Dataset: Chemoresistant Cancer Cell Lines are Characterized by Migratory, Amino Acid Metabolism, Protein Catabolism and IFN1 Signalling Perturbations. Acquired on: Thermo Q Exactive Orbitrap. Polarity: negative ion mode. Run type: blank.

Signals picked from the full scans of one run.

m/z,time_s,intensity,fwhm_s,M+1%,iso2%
948.7215,994,1.1e6,4,-,-
961.6885,994,9.6e5,7,-,-
185.8679,996,6.6e6,203,-,-
851.7785,996,1.2e6,15,-,-
190.9432,997,2.2e6,207,-,-
710.1168,998,9.8e5,19,-,-
274.8005,1002,1.1e6,38,-,-
100.9853,1003,7.2e7,7,-,-
334.8801,1003,1.8e6,8,-,-
276.7985,1003,1.8e6,34,-,-
228.8938,1003,1.2e6,5,-,-
189.8643,1007,1.4e6,59,-,-
203.8340,1029,3.3e7,209,-,-
89.0242,1029,3.2e6,14,-,-
209.8274,1033,2.4e6,186,-,-
207.8297,1037,1.6e7,199,-,-
294.7644,1038,1.9e7,180,-,-
383.6969,1038,3.5e6,88,-,-
214.8322,1038,3.3e6,185,-,-
216.8299,1038,1.3e6,172,-,-
89.0241,1040,3.5e6,5,-,-
205.8319,1041,4.0e7,209,-,-
385.6950,1041,2.9e6,157,-,-
114.9015,1042,1.4e7,217,-,-
292.7666,1042,1.2e7,179,-,-
116.8992,1042,1.1e7,229,-,-
118.8967,1042,2.6e6,217,-,-
387.6930,1042,1.3e6,96,-,-
296.7624,1048,1.2e7,179,3,27
221.8001,1048,7.7e6,188,-,-
225.7955,1048,6.6e6,189,-,-
312.7306,1048,4.1e6,73,-,-
314.7283,1048,3.3e6,79,-,-
212.8342,1048,2.7e6,174,-,-
381.6990,1048,1.6e6,90,-,-
316.7259,1048,1.3e6,73,-,-
94.9804,1052,2.4e6,6,-,-
94.9804,1055,2.4e6,6,-,-
212.7998,1059,2.9e6,54,-,-
94.9804,1061,2.8e6,6,-,-
216.7951,1061,2.4e6,52,-,-
310.7327,1061,2.1e6,71,-,-
232.7634,1067,1.7e7,48,-,-
234.7610,1067,1.3e7,48,-,-
230.7659,1067,9.6e6,48,-,-
236.7585,1067,4.5e6,48,-,-
332.6594,1067,2.4e6,31,-,-
214.7975,1068,4.2e6,53,-,-
330.6619,1068,1.7e6,34,-,-
334.6570,1068,1.3e6,32,-,-
96.9353,1068,1.2e6,60,-,-
94.9804,1073,2.7e6,15,-,-
227.7931,1073,1.8e6,169,-,-
513.3282,1074,1.2e6,198,-,-
162.9598,1077,2.9e6,4,-,-
204.9129,1077,2.3e6,18,-,-
294.9028,1077,1.2e6,4,-,-
244.9054,1077,1.1e6,13,-,-
89.0242,1078,4.7e6,24,4,-
94.9803,1082,2.4e6,4,-,-
95.9855,1083,2.0e6,6,-,-
451.3279,1084,1.8e6,184,-,-
223.7978,1086,1.2e7,190,-,-
100.9853,1090,2.6e6,15,-,-
182.9309,1090,2.1e6,52,-,-
200.9415,1098,1.1e6,58,-,-
134.8651,1099,2.4e7,119,-,-
132.8676,1099,2.0e7,119,-,-
136.8625,1099,8.2e6,119,-,-
89.0242,1099,3.9e6,5,-,-
358.7985,1104,1.8e6,52,-,-
420.7990,1104,1.6e6,51,-,-
320.8428,1106,2.1e6,55,-,-
125.8995,1107,6.3e6,118,-,-
89.0242,1107,3.9e6,11,-,-
225.1605,1107,2.3e6,244,-,-
139.9753,1108,1.6e7,65,-,-
95.9855,1108,8.0e6,22,-,-
160.9491,1110,5.2e7,63,-,-
238.8586,1110,9.3e6,45,4,-
162.9472,1110,4.0e6,58,-,-
638.6834,1110,1.3e6,31,-,-
698.6856,1110,1.0e6,30,-,-
177.9311,1111,2.6e6,46,-,-
376.7705,1111,2.2e6,36,-,-
156.9132,1111,1.4e6,50,-,-
674.6403,1111,1.1e6,30,21,66
574.6843,1111,1.1e6,29,-,-
118.9574,1112,3.5e6,61,-,-
598.7299,1112,2.0e6,31,-,-
141.9734,1112,1.3e6,60,-,-
476.7265,1112,1.0e6,30,-,-
254.8718,1113,3.3e6,43,-,-
262.9029,1113,1.6e6,46,-,-
198.9049,1114,2.0e7,49,3,15
336.8168,1114,1.4e7,41,5,-
374.7722,1114,5.7e6,38,5,-
216.9154,1114,5.3e6,51,-,-
430.7383,1114,2.1e6,36,-,-
538.7273,1114,1.9e6,31,-,-
